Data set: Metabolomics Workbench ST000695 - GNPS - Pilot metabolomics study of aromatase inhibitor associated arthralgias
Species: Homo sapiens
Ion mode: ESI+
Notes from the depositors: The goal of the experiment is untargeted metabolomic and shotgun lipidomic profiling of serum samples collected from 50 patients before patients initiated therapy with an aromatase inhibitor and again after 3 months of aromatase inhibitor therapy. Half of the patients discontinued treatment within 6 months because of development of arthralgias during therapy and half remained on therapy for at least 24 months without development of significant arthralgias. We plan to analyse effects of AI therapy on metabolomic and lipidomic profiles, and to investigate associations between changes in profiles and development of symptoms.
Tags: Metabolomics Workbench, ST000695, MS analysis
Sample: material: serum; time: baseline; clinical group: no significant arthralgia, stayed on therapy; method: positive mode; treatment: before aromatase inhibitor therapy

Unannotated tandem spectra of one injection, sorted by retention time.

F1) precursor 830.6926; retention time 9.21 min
184.0730  120, 519.4417  112, 521.4536  138, 545.4500  15, 547.4697  26, 571.4733  15, 573.4811  15, 599.4982  68, 601.5176  42, 647.4839  19, 723.3372  15, 772.5903  18, 813.6561  65, 830.6955  999.

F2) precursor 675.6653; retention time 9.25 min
360.3528  430, 640.6286  999, 675.6660  115.

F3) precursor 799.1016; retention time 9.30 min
217.0170  640, 264.2669  35, 411.0463  999, 587.0607  34, 605.0755  251, 780.7121  67, 780.7331  34, 799.1069  178.

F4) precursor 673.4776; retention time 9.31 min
358.3410  154, 638.6178  999.

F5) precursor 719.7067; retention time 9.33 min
59.0635  156, 60.0625  16, 60.0716  6, 62.0610  20, 184.0723  6, 195.0341  14, 281.2850  9, 631.4710  14, 640.6198  55, 640.6412  62, 641.6277  179, 675.6523  64, 684.5999  14, 719.6976  999.

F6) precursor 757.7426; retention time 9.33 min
83.0869  24, 100.1131  304, 184.0715  39, 337.2405  83, 338.2444  102, 355.2562  38, 356.2580  28, 552.5215  10, 641.6226  11, 696.5883  24, 697.5914  291, 757.7438  999.

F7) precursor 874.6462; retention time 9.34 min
217.0182  435, 680.6201  999, 874.6491  845.

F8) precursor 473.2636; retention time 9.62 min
59.0633  150, 116.9671  294, 195.0355  999, 201.0468  147, 237.0811  463, 237.0968  258, 279.0834  67, 279.0955  179, 473.2686  855.

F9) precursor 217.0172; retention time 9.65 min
55.0585  33, 83.0497  30, 98.9759  70, 101.0611  31, 111.0455  31, 115.9632  36, 133.9753  35, 155.0720  116, 157.0240  14, 157.9744  20, 173.0831  96, 175.9841  36, 199.0924  42, 217.0199  999.

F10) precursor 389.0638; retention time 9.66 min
116.9684  288, 134.9788  36, 195.0360  999, 371.0542  210, 389.0679  68.

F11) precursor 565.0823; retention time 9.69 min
116.9685  50, 195.0352  257, 310.9990  46, 329.0091  157, 371.0544  999, 565.0865  43.

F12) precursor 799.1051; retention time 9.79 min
217.0177  610, 393.0385  43, 411.0469  999, 587.0605  48, 605.0742  309, 753.7485  32.

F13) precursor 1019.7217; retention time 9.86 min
116.9678  49, 195.0359  955, 597.4799  31, 1019.7280  999.

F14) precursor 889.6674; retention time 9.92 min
574.4935  30, 575.5008  37, 576.5066  64, 578.5139  12, 601.5182  122, 602.5213  287, 603.5330  25, 604.5342  48, 872.7173  10, 872.7427  11, 873.6942  23, 889.6645  999.

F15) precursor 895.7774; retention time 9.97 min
573.4873  403, 574.4918  740, 595.4704  101, 596.4754  214, 597.4877  457, 598.4915  905, 599.5032  362, 600.5070  775, 601.5195  92, 602.5224  177, 623.5042  110, 624.5075  279, 860.7191  104, 878.7322  999.

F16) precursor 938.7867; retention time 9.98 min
339.2892  37, 549.4849  20, 577.5226  20, 601.5221  32, 603.5312  64, 615.5021  29, 617.5117  35, 623.5026  89, 625.5175  277, 627.5328  329, 629.5485  22, 651.5299  31, 921.7542  132, 938.7799  999.

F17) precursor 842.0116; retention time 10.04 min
184.0791  226, 507.4491  999, 521.4611  316, 524.4894  254, 547.4767  324, 549.4780  455, 552.5151  522, 553.5112  880, 561.5068  722, 575.5108  964, 601.5174  204, 743.0129  437, 783.5779  543, 824.7930  358.

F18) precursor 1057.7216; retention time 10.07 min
116.9685  48, 195.0367  999, 337.2722  49, 573.4933  51, 599.5029  197, 601.5142  118, 621.4841  50, 623.4878  84, 623.5150  57, 863.6808  43, 875.6969  181, 899.7130  45, 1040.7356  53, 1057.7192  691.

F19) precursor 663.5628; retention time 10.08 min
161.1306  54, 203.1817  33, 259.2357  44, 295.2236  92, 369.3531  999, 439.2110  112, 469.2250  40, 495.2642  245, 551.3217  226, 607.3810  49, 607.4013  45.

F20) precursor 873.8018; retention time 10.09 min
572.4760  64, 573.4827  211, 574.4899  530, 575.4962  902, 576.5019  985, 577.5104  619, 578.5134  478, 598.4918  258, 599.4954  570, 600.5015  642, 601.5103  337, 602.5145  327, 838.7247  107, 856.7388  999.

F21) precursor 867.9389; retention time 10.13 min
535.4802  199, 550.4933  413, 554.5029  254, 559.4590  235, 561.4938  212, 563.7954  148, 564.8056  296, 575.5074  219, 578.5201  567, 579.5105  157, 579.5283  516, 580.5342  999, 587.5143  301, 809.6130  165.

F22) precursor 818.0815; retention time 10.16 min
184.0744  435, 185.0755  190, 518.5255  697, 520.5455  336, 521.4642  318, 545.4530  488, 547.4811  380, 551.4994  145, 575.4978  353, 577.5237  260, 782.6869  210, 782.7211  999, 799.7116  219, 800.7811  613.

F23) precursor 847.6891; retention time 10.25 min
547.4725  336, 548.4762  567, 549.4879  696, 550.4901  999, 551.5035  109, 552.5073  195, 573.4880  617, 574.4909  999, 575.5033  515, 576.5059  900, 578.5220  105, 601.5191  225, 602.5222  541, 830.7314  325.

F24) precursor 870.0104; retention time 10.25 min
184.0720  269, 523.4692  315, 549.4887  202, 571.4647  330, 573.4833  537, 575.5069  248, 597.4904  677, 599.4935  380, 811.6166  147, 811.6511  270, 851.6749  503, 851.7098  999, 851.7405  528, 853.7176  378.

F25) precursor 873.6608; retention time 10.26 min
263.2372  92, 573.4869  411, 574.4903  541, 575.5007  873, 576.5038  999, 577.5175  205, 578.5211  316, 599.5016  727, 600.5049  885, 601.5196  298, 602.5203  488, 838.7357  144, 856.7447  877, 870.9681  76.

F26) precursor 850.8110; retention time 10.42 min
549.4875  199, 550.4916  570, 551.4959  677, 552.5070  411, 553.5099  403, 575.5043  290, 576.5065  875, 577.5099  999, 578.5223  343, 579.5255  389, 604.5380  108, 605.5421  144, 833.7495  69.

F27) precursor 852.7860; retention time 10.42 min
550.4883  48, 551.4940  101, 552.4991  123, 553.5049  139, 554.5147  73, 555.5157  44, 576.5063  83, 577.5103  187, 578.5120  251, 579.5184  200, 580.5276  65, 581.5314  37, 606.5426  29, 852.7834  999.

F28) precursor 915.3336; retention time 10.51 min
59.0630  17, 609.8663  46, 610.8746  470, 611.8814  491, 612.8874  294, 613.8913  104, 915.3356  999.

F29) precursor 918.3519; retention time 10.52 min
612.8873  179, 613.8922  999, 614.8994  179, 918.3524  820.

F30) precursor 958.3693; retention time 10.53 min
59.0628  51, 100.1127  7, 958.3752  999.

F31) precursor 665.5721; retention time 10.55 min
369.3524  736, 370.3560  999.

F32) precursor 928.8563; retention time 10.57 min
577.5186  164, 578.5235  460, 579.5267  406, 603.5330  178, 604.5371  337, 605.5429  317, 627.5316  300, 628.5399  585, 629.5441  736, 630.5553  179, 631.5599  300, 654.5537  368, 655.5583  482, 911.8013  999.

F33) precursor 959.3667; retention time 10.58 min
59.0625  61, 100.1142  37, 577.5244  71, 578.5261  41, 579.5280  48, 603.5443  24, 604.5378  37, 628.5267  25, 628.5520  24, 629.5392  49, 630.5575  26, 654.5535  25, 655.5613  23, 959.3786  999.

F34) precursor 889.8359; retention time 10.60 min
575.5057  69, 576.5048  125, 589.5192  516, 590.5237  999, 591.5328  400, 592.5383  780, 601.5187  366, 602.5238  759, 603.5338  122, 604.5366  229, 615.5349  93, 616.5366  227, 871.8660  61, 872.7725  206.

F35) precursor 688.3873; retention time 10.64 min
195.0433  40, 221.0916  56, 257.2382  76, 367.3402  222, 369.3513  999, 653.4521  133, 688.3943  74.

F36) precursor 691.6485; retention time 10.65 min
369.3523  798, 370.3558  999.

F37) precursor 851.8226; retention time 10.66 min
550.4913  50, 551.5044  455, 552.5070  713, 577.5197  645, 578.5222  999, 580.5367  36.

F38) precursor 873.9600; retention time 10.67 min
573.4996  215, 574.4907  150, 574.5941  999, 575.5023  591, 576.5072  749, 576.6028  228, 578.5193  177, 599.5078  285, 600.5036  407, 600.6129  171, 601.5031  149, 602.5224  189, 856.7482  423, 856.8563  437.

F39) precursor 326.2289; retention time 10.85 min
59.0528  186, 117.0895  129, 147.1250  89, 175.1364  65, 233.1903  205, 240.1582  66, 251.1993  194, 269.2188  60, 280.2287  92, 291.2131  146, 308.2244  193, 309.2139  129, 309.2362  776, 326.2314  999.

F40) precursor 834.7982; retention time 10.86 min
184.0733  102, 370.3533  51, 535.5037  150, 535.5250  55, 537.5214  717, 547.4774  63, 549.4954  48, 561.5256  999, 563.5394  360, 575.5045  286, 577.5228  120, 589.5453  74, 774.5746  159, 817.7719  190.

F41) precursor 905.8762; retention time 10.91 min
577.5194  100, 578.5236  172, 603.5355  430, 604.5388  765, 605.5507  649, 606.5530  999, 607.5673  47, 608.5701  95, 631.5663  94, 632.5706  234, 888.8106  64.

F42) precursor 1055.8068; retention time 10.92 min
116.9671  51, 190.1101  45, 195.0362  857, 579.5313  57, 580.5278  32, 867.8197  93, 871.7796  126, 872.7711  60, 873.7699  68, 1037.9653  54, 1038.0063  82, 1055.8225  999.

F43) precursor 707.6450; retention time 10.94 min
59.0629  94, 296.9804  62, 370.3608  87, 383.3705  756, 384.3683  438, 689.4465  48, 690.6199  71, 707.6446  999.

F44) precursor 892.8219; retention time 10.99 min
563.5040  10, 565.5199  20, 577.5197  54, 579.5359  39, 591.5352  263, 593.5510  239, 605.5497  232, 607.5684  17, 619.5652  116, 621.5801  9, 827.6563  11, 857.7090  12, 875.8022  13, 892.8314  999.

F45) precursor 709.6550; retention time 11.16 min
59.0626  329, 195.0324  134, 237.0767  38, 237.0865  25, 253.0860  52, 369.3564  32, 383.3716  65, 384.3740  48, 664.4492  170, 668.2294  43, 691.4725  65, 691.6860  43, 709.6608  999.

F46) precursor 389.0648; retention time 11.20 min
116.9679  263, 134.9787  35, 195.0361  999, 371.0548  210, 389.0646  71.

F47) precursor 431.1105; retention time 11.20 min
116.9680  150, 195.0365  659, 237.0834  999, 431.1109  95.

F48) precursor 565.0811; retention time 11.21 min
195.0355  231, 268.9510  31, 310.9977  54, 329.0081  111, 353.0423  30, 371.0555  999, 565.0828  112.

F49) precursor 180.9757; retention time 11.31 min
62.9314  584, 63.9332  368, 77.0406  323, 78.9495  491, 79.9536  371, 98.9749  812, 103.9545  657, 121.9656  864, 122.9395  306, 122.9789  999, 122.9870  890, 139.9257  327, 139.9699  980, 163.0741  353.

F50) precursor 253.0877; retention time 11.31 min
59.0630  432, 116.9685  686, 134.9781  65, 152.9882  36, 195.0364  999, 253.0880  119.

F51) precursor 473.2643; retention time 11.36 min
59.0622  119, 116.9681  197, 134.9793  34, 195.0362  996, 237.0830  999, 279.0926  242, 473.2631  736.

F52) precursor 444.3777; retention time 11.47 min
59.0626  553, 185.1137  61, 217.0154  81, 250.1758  183, 315.1775  248, 347.3242  69, 362.1943  78, 384.2182  70, 386.1970  65, 409.3652  75, 409.3881  64, 427.3086  308, 427.3740  248, 444.3797  999.

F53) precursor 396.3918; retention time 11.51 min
59.0627  999, 101.0609  210, 149.0233  662, 239.1545  63, 250.1845  64, 325.2191  112, 336.0566  58, 336.1743  51, 343.2261  60, 361.2423  60, 378.1920  178, 379.2141  270, 379.2440  334, 396.3944  419.

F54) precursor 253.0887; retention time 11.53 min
59.0630  427, 116.9681  683, 134.9780  58, 195.0360  999, 253.0896  121.

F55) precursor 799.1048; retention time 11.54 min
217.0178  578, 411.0463  999, 587.0581  36, 605.0739  277, 799.1082  131.

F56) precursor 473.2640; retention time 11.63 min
59.0629  128, 116.9677  199, 134.9777  38, 195.0358  979, 237.0825  999, 279.0955  194, 412.9617  43, 473.2645  895.

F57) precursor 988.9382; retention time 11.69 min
575.5063  189, 577.5143  93, 603.5334  749, 687.6302  319, 689.6414  999, 691.6571  399, 703.6534  36, 715.6625  308, 717.6798  105, 971.8818  43.

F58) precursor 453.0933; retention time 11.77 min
217.0189  329, 259.0656  999, 332.9599  43, 453.0942  356.

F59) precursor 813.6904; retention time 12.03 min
184.0728  247, 185.0736  14, 813.6819  999.

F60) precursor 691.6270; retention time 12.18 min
147.1174  34, 195.0359  124, 217.0153  86, 369.3523  866, 370.3541  999, 497.2841  180, 691.6202  568.

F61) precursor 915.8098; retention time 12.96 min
59.0626  53, 195.0354  11, 253.0842  30, 721.4817  59, 721.5055  38, 833.6102  46, 898.6994  16, 915.8091  999.

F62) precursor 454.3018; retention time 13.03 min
101.0596  118, 149.0214  31, 195.0371  33, 217.0181  161, 217.1446  53, 218.0213  136, 259.0655  418, 260.0688  582, 394.1484  118, 394.2593  40, 413.2675  210, 436.8708  26, 437.2713  52, 454.3027  999.

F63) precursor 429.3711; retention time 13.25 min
59.0627  82, 116.9679  91, 165.0911  218, 193.0567  61, 195.0359  404, 217.0198  48, 234.9884  50, 235.0655  97, 268.2657  50, 371.0536  608, 371.1635  146, 383.3310  301, 384.3405  51, 429.3724  999.

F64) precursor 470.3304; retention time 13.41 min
87.0455  74, 117.0908  61, 175.1360  70, 217.0200  143, 261.1716  52, 322.0429  51, 407.2275  261, 410.1534  164, 410.2220  74, 412.2862  57, 453.2897  155, 453.3111  456, 453.3792  155, 470.3324  999.

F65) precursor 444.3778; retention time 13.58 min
59.0631  511, 217.0160  114, 250.1819  272, 315.1798  153, 322.1850  60, 362.1971  72, 384.0034  66, 384.2061  152, 386.1876  99, 409.3640  102, 427.2229  61, 427.3122  299, 427.3807  169, 444.3755  999.

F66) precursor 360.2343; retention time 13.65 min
85.0290  54, 105.0334  207, 127.0392  106, 145.0488  138, 163.0752  999, 217.0186  78, 249.1872  53, 318.9671  76, 324.2169  166, 325.1136  129, 342.2282  75, 343.1029  88, 343.1526  177, 360.2386  257.

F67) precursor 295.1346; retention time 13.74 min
116.9679  490, 134.9784  54, 195.0359  887, 237.0833  999, 295.1378  43.

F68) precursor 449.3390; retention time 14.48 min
59.0627  648, 195.0350  282, 196.0375  119, 232.9847  152, 238.9962  86, 254.0909  85, 254.9742  144, 255.1620  93, 345.2608  95, 373.0582  131, 387.0887  105, 389.0635  96, 432.2694  91, 449.3367  999.

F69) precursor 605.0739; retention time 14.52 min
217.0178  999, 411.0474  874, 605.0745  102.

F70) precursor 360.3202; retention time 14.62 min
85.0286  59, 105.0341  172, 127.0395  87, 145.0480  108, 163.0750  747, 249.1829  57, 318.9644  64, 324.2195  155, 325.1114  142, 325.2190  55, 342.2268  95, 343.1007  52, 343.1546  142, 360.3234  999.

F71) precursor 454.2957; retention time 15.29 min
101.0611  111, 149.0196  35, 217.0188  208, 217.1370  22, 218.0195  155, 259.0638  392, 260.0681  608, 334.9614  21, 393.9835  30, 394.1754  23, 413.2669  236, 437.2776  32, 454.3009  999.

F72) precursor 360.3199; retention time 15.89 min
85.0296  53, 105.0337  172, 127.0399  75, 145.0494  93, 163.0750  781, 249.1862  42, 300.0196  43, 318.9684  43, 324.2184  129, 325.1122  88, 342.2272  73, 343.1041  49, 343.1544  145, 360.3250  999.

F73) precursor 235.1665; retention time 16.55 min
57.0722  50, 112.0475  38, 114.9520  42, 155.0708  47, 156.0741  138, 157.0000  60, 173.0800  57, 174.0847  154, 175.0055  49, 179.1064  144, 193.0197  114, 217.0177  254, 218.1106  681, 235.1695  999.

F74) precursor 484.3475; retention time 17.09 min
101.0596  305, 422.1806  341, 423.9617  53, 424.1731  145, 467.2941  69, 467.3225  663, 484.3487  999.

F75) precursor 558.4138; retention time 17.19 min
59.0512  42, 117.0922  46, 175.1333  54, 195.0359  24, 217.0174  30, 233.1718  39, 313.2714  36, 364.1884  26, 364.2133  39, 498.0962  15, 498.2033  30, 523.4792  113, 541.3948  317, 558.4205  999.

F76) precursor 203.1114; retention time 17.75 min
61.9292  97, 82.9987  783, 101.0088  999, 101.9498  76, 102.9539  170, 111.0044  103, 119.0180  172, 120.9405  95, 120.9658  73, 143.0188  340, 143.0549  521, 161.0658  184, 161.9679  507, 203.1115  196.

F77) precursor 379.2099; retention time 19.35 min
149.0238  219, 196.9420  111, 214.9543  999, 232.9650  131, 251.1997  114, 256.9661  261, 257.0046  123, 258.9509  367, 274.9725  131, 275.0138  131, 319.0077  150, 326.2319  399, 344.2367  112, 362.2576  372.
